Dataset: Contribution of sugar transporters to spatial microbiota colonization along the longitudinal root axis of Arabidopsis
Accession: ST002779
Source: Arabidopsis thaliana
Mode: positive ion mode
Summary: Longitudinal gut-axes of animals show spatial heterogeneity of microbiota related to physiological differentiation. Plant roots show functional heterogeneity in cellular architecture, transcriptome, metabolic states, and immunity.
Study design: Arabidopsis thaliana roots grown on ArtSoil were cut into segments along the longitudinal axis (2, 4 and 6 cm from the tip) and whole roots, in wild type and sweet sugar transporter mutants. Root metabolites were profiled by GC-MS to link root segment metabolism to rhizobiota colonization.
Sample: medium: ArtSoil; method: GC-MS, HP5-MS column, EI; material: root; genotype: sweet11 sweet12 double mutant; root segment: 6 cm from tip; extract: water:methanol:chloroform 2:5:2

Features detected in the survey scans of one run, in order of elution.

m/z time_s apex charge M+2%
81.0 814 2.6e3 - -
271.1 814 2.6e3 - -
177.0 814 2.1e3 - -
169.0 815 9.0e3 1 -
143.0 815 8.2e3 - -
331.1 815 4.8e3 1 -
317.1 815 3.6e3 - -
66.9 815 2.2e3 - -
97.0 815 2.8e3 - -
253.0 815 2.0e3 - -
309.1 816 8.1e3 1 15
277.1 817 2.4e3 1 26
292.1 817 1.8e4 1 15
333.1 817 3.8e3 1 24
146.1 819 2.9e3 - -
152.0 819 4.8e3 - -
317.1 821 5.8e3 1 21
201.1 821 3.7e3 - -
251.0 821 2.5e3 - -
295.1 821 1.2e4 1 13
221.0 821 4.3e3 1 -
220.0 821 2.2e3 - -
247.1 822 5.5e3 - -
188.1 822 5.0e3 - -
189.0 822 3.4e3 - -
299.0 822 3.2e3 1 -
333.1 822 2.5e3 1 -
305.1 822 2.1e3 - -
292.1 822 8.7e3 - -
307.1 822 2.3e3 - -
257.1 822 5.4e3 1 -
174.0 824 2.5e3 - -
293.1 825 2.9e3 - -
118.0 828 1.0e4 - -
280.1 828 6.6e3 - -
204.0 828 3.4e3 - -
281.0 828 2.7e3 - -
309.1 828 6.0e3 1 13
145.0 828 2.1e3 - -
214.1 829 3.6e3 - -
120.0 829 2.8e3 - -
121.0 829 2.8e3 - -
116.0 830 2.7e3 - -
218.0 830 2.8e3 - -
128.0 831 7.9e3 - -
174.1 831 2.5e3 - -
334.2 831 1.5e4 1 15
244.1 831 8.0e3 - -
258.1 831 4.2e3 - -
172.0 831 3.5e3 - -
392.1 831 6.6e3 1 20
302.1 831 5.3e3 1 16
276.1 831 2.7e3 - -
245.0 831 2.4e3 - -
204.1 832 1.2e4 - -
205.0 833 4.0e3 - -
296.1 833 3.5e3 - -
250.9 833 2.3e3 1 -
399.0 833 2.2e3 1 -
248.9 833 2.1e3 - -
401.0 834 1.9e4 1 -
267.0 834 1.1e4 1 24
295.1 834 1.0e4 - -
282.0 834 9.9e3 - -
475.0 834 8.4e3 1 -
325.0 834 8.4e3 - -
459.0 834 7.9e3 1 -
326.9 834 5.9e3 1 30
403.0 834 5.7e3 1 -
283.0 834 5.6e3 1 -
415.0 834 4.4e3 1 -
265.0 834 3.6e3 - -
489.1 834 3.3e3 - -
326.0 834 3.2e3 - -
339.0 834 3.1e3 - -
384.9 834 2.9e3 1 -
461.0 834 2.9e3 1 -
477.0 834 2.7e3 1 18
145.0 834 2.6e3 - -
413.0 834 2.6e3 - -
279.0 834 2.5e3 1 -
193.0 834 2.4e3 - -
297.0 834 2.3e3 1 -
490.1 834 2.3e3 - -
118.0 835 3.3e3 - -
246.1 835 2.8e3 - -
270.0 835 2.2e3 - -
299.0 836 3.5e3 1 -
370.1 837 2.2e3 - -
199.1 837 4.3e3 - -
193.0 838 4.4e3 1 -
142.1 838 7.9e3 - -
174.1 838 5.5e3 - -
189.0 838 4.4e3 - -
146.1 838 4.1e3 - -
175.1 838 2.3e3 - -
200.0 838 2.0e3 - -
217.1 838 1.4e4 - -
203.0 838 2.1e3 - -
218.1 839 4.6e3 - -
281.0 839 2.1e3 - -
157.1 839 8.5e3 1 15
256.1 839 5.1e3 - -
292.1 840 4.6e3 - -
171.0 840 2.8e3 - -
117.0 840 8.9e3 - -
333.1 840 8.1e3 1 22
219.1 840 3.3e3 - -
185.0 840 6.0e3 1 -
115.0 840 4.9e3 - -
215.0 840 4.5e3 - -
163.0 840 2.8e3 - -
141.0 840 2.2e3 - -
291.0 840 2.1e3 - -
183.0 841 1.7e4 - -
305.1 841 1.7e4 1 22
221.1 841 1.4e4 1 18
129.0 841 1.3e4 - -
231.1 841 9.6e3 1 18
285.0 841 7.0e3 1 27
143.0 841 6.6e3 - -
67.0 841 6.4e3 - -
319.1 841 5.6e3 1 25
258.1 841 5.2e3 - -
301.1 841 4.7e3 - -
259.0 841 4.4e3 - -
150.0 841 3.6e3 - -
116.0 841 3.5e3 - -
190.0 841 2.9e3 - -
169.0 841 2.2e3 - -
257.0 841 1.7e4 - -
133.0 841 1.4e4 - -
72.1 841 6.3e3 - -
303.1 841 5.7e3 1 -
229.1 841 5.5e3 - -
245.0 841 3.8e3 - -
99.0 841 2.4e3 - -
244.0 841 2.4e3 - -
331.1 841 2.2e3 - -
111.0 841 2.1e3 - -
201.0 841 2.1e3 - -
242.2 844 3.8e3 - -
110.0 844 3.2e3 - -
132.0 845 9.9e3 - -
145.0 845 5.6e3 - -
160.0 845 5.0e3 - -
129.0 845 8.5e3 - -
201.1 845 2.2e3 - -
218.1 846 6.8e3 - -
191.0 846 5.1e3 - -
179.0 846 3.5e3 - -
193.0 846 2.3e3 - -
118.1 847 1.3e4 - -
209.1 847 1.1e4 - -
224.1 847 1.0e4 1 18
194.1 847 4.1e3 - -
119.0 847 3.4e3 - -
189.0 847 3.3e3 - -
210.1 847 3.3e3 - -
231.0 847 2.7e3 - -
292.1 847 6.6e3 - -
254.1 847 2.1e3 - -
305.1 847 2.6e3 - -
293.1 847 2.3e3 - -
333.1 847 6.9e3 1 -
219.1 847 3.3e3 - -
200.1 852 2.6e3 - -
174.1 852 1.0e4 - -
254.2 853 1.7e4 1 8
254.1 853 1.5e4 1 10
379.1 856 2.0e3 - -
204.1 857 6.2e3 - -
205.1 857 5.3e3 - -
133.0 857 1.8e4 - -
103.0 857 1.2e4 - -
231.1 857 1.1e4 - -
191.0 857 6.2e3 - -
116.0 857 5.1e3 - -
156.0 857 3.6e3 - -
264.1 857 3.3e3 - -
230.1 857 2.9e3 - -
113.0 857 2.5e3 - -
319.1 857 2.5e3 - -
200.0 857 2.4e3 - -
228.0 857 2.3e3 - -
246.1 857 1.4e4 - -
117.0 857 1.2e4 - -
89.1 857 8.4e3 - -
189.0 857 7.0e3 - -
218.1 857 5.7e3 - -
172.1 857 5.2e3 - -
258.0 857 3.2e3 - -
232.0 857 3.1e3 - -
163.0 857 3.0e3 - -
288.0 857 2.8e3 - -
244.1 857 2.7e3 - -
214.0 857 2.7e3 - -
215.0 857 2.7e3 - -
119.0 857 2.7e3 - -
190.1 857 2.4e3 - -
216.1 857 2.4e3 - -
332.1 857 2.3e3 - -
285.0 857 2.1e3 - -
203.0 857 2.0e3 - -
217.1 857 1.3e4 - -
101.0 857 6.7e3 - -
247.1 857 6.5e3 1 -
176.0 857 4.5e3 - -
257.0 857 3.3e3 - -
188.0 857 3.2e3 - -
128.0 857 2.4e3 - -
272.0 857 2.2e3 - -
143.0 858 7.6e3 - -
259.0 858 2.0e3 - -
219.1 859 3.7e3 - -
335.1 859 4.7e3 - -
243.1 859 3.2e3 - -
211.0 859 2.2e3 1 -
275.0 859 2.0e3 - -
347.1 861 2.2e3 - -
264.1 862 1.6e4 1 11
279.1 862 3.8e3 - -
192.0 862 2.0e3 - -
207.0 863 1.2e4 1 15
281.0 863 1.1e4 1 18
295.1 863 1.1e4 1 18
369.1 863 4.8e3 - -
159.0 863 2.6e3 - -
175.0 863 3.6e3 - -
242.0 863 3.4e3 - -
355.0 863 3.3e3 1 27
271.1 863 2.2e3 - -
370.1 863 2.1e3 - -
341.0 864 2.2e3 - -
156.0 866 3.5e3 - -
405.1 866 3.1e3 - -
327.0 866 4.2e3 1 -
202.0 866 2.1e3 - -
213.1 867 1.5e4 1 -
227.1 867 3.8e3 - -
84.0 867 3.1e3 - -
172.0 867 2.1e3 - -
241.0 868 2.9e3 - -
179.0 868 7.0e3 1 10
246.1 870 2.7e3 - -
157.0 870 1.6e4 1 -
316.1 870 1.4e4 1 16
245.1 870 7.2e3 - -
246.0 870 3.1e3 - -
288.1 870 2.1e3 - -
231.0 871 2.6e3 - -
242.0 872 2.3e3 - -
307.1 872 1.3e4 1 15
292.1 875 1.9e4 1 17
163.0 875 2.6e3 - -
247.1 875 1.8e4 1 10
305.1 875 1.6e4 1 -
220.1 875 1.5e4 - -
345.1 875 3.4e3 - -
375.1 875 2.8e3 1 -
233.1 875 2.4e3 - -
177.0 875 2.3e3 - -
307.1 875 1.2e4 1 14
191.1 875 1.1e4 1 13
229.1 875 1.0e4 - -
365.1 875 6.9e3 1 20
221.1 875 6.5e3 - -
435.2 875 4.8e3 1 22
169.0 875 4.5e3 - -
361.1 875 4.0e3 1 24
142.0 875 4.0e3 - -
271.1 875 3.5e3 - -
301.1 875 3.4e3 - -
117.0 876 1.6e4 - -
159.0 876 1.1e4 - -
143.0 876 1.0e4 - -
335.1 876 7.3e3 1 12
175.1 876 6.6e3 - -
230.1 876 6.3e3 - -
89.0 876 5.1e3 - -
85.0 876 4.1e3 - -
155.0 876 4.0e3 - -
118.0 876 3.7e3 - -
114.0 876 3.3e3 - -
113.0 876 3.2e3 - -
185.0 876 3.0e3 - -
145.0 876 2.9e3 - -
232.0 876 2.8e3 - -
197.0 876 2.6e3 - -
291.1 876 2.3e3 - -
176.0 876 2.2e3 - -
341.0 876 2.2e3 - -
445.2 876 2.0e3 - -
317.1 876 1.8e4 - -
72.1 876 1.7e4 - -
202.1 876 1.7e4 - -
116.0 876 1.5e4 - -
132.0 876 1.4e4 - -
101.0 876 1.3e4 - -
99.1 876 1.3e4 - -
259.1 876 1.1e4 - -
102.0 876 9.9e3 - -
158.0 876 9.8e3 - -
246.1 876 9.6e3 - -
203.0 876 9.6e3 - -
115.0 876 9.4e3 - -
318.1 876 8.9e3 - -
242.1 876 8.8e3 - -
288.1 876 8.3e3 - -
260.1 876 7.7e3 - -
215.1 876 7.5e3 - -
186.1 876 6.8e3 - -
302.1 876 6.7e3 - -
86.0 876 6.7e3 - -
303.1 876 6.2e3 1 -
231.1 876 5.9e3 - -
257.1 876 5.8e3 - -
216.1 876 5.7e3 - -
70.0 876 4.9e3 - -
314.1 876 4.7e3 - -
199.0 876 4.6e3 - -
144.0 876 3.8e3 - -
289.1 876 3.8e3 - -
285.1 876 3.7e3 - -
160.0 876 3.7e3 - -
135.0 876 3.6e3 - -
71.1 876 3.5e3 - -
228.0 876 3.5e3 - -
198.0 876 3.1e3 - -
214.0 876 3.0e3 - -
208.0 876 2.8e3 - -
241.1 876 2.6e3 - -
161.0 876 2.4e3 - -
227.0 876 2.3e3 - -
286.0 876 2.0e3 - -
272.1 876 2.0e3 - -
315.1 876 6.6e3 - -
329.1 876 5.9e3 - -
200.1 876 5.2e3 - -
84.0 876 5.1e3 - -
141.0 876 3.9e3 - -
213.0 876 2.8e3 - -
156.0 876 2.6e3 - -
273.0 876 2.1e3 - -
98.0 876 2.0e3 - -
428.2 878 1.4e4 - -
430.2 878 3.9e3 - -
429.2 879 7.0e3 - -
503.2 879 4.3e3 - -
504.2 879 2.4e3 - -
403.2 879 5.4e3 1 22
160.0 879 3.7e3 - -
236.1 881 4.1e3 1 17
289.0 881 2.1e3 - -
435.1 881 2.4e3 - -
361.1 881 2.5e3 - -
178.0 882 4.6e3 - -
287.0 882 3.2e3 - -
369.1 882 2.8e3 1 25
81.0 882 2.0e3 - -
377.2 882 6.5e3 1 23
169.0 882 5.8e3 - -
271.1 882 3.4e3 - -
397.1 882 2.1e3 - -
146.1 882 7.7e3 - -
290.1 882 4.5e3 - -
432.2 885 3.4e3 - -
265.1 885 6.6e3 1 20
188.1 885 5.6e3 - -
88.0 885 4.1e3 - -
99.0 885 4.0e3 - -
330.1 885 3.9e3 - -
170.0 885 3.8e3 - -
151.0 885 3.6e3 - -
67.0 885 3.3e3 - -
342.1 885 2.5e3 - -
306.1 885 1.9e4 - -
100.0 885 1.8e4 - -
374.2 885 1.7e4 1 -
101.0 885 1.6e4 - -
244.1 885 1.6e4 - -
177.1 885 1.6e4 1 15
246.1 885 1.5e4 - -
203.1 885 1.4e4 - -
269.1 885 1.3e4 - -
173.1 885 1.3e4 - -
210.1 885 1.2e4 1 13
102.1 885 1.1e4 - -
145.0 885 1.1e4 - -
172.0 885 1.0e4 - -
366.2 885 1.0e4 1 10
142.0 885 1.0e4 - -
215.1 885 9.2e3 - -
116.0 885 9.1e3 - -
115.0 885 9.0e3 - -
243.1 885 9.0e3 - -
247.1 885 8.5e3 - -
279.1 885 8.4e3 1 -
245.1 885 8.1e3 - -
333.1 885 7.5e3 - -
